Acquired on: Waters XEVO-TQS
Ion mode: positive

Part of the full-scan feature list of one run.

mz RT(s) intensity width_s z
685.219 36 9.8e7 16 -
685.411 36 9.1e7 16 -
415.158 42 1.3e8 19 -
415.094 42 1.3e8 19 -
474.434 42 1.3e8 13 -
474.370 42 1.3e8 13 -
473.922 42 1.3e8 13 -
474.114 42 1.3e8 13 -
414.902 42 1.3e8 22 -
454.078 42 1.3e8 9 -
474.498 42 1.3e8 13 -
453.502 42 1.3e8 9 -
453.822 42 1.3e8 9 -
454.142 42 1.3e8 9 -
453.950 42 1.3e8 9 -
454.014 42 1.3e8 9 -
454.206 42 1.3e8 9 -
453.694 42 1.2e8 9 -
453.886 42 1.2e8 9 -
454.270 42 1.2e8 9 -
454.334 42 1.2e8 9 -
453.758 42 1.2e8 9 -
452.478 42 1.1e8 9 -
453.630 42 1.1e8 9 -
454.398 42 9.9e7 9 -
139.945 42 8.6e7 25 -
139.817 42 8.4e7 28 -
454.462 42 8.3e7 9 -
140.073 42 8.3e7 32 -
140.201 42 8.0e7 32 -
140.137 42 7.9e7 32 -
139.881 42 7.7e7 22 -
139.753 42 7.6e7 32 -
140.265 42 6.5e7 25 -
474.818 42 6.0e7 13 -
140.329 42 4.4e7 28 -
348.967 42 3.5e7 22 -
349.159 42 3.0e7 19 -
349.287 42 2.8e7 22 -
348.903 42 2.7e7 33 -
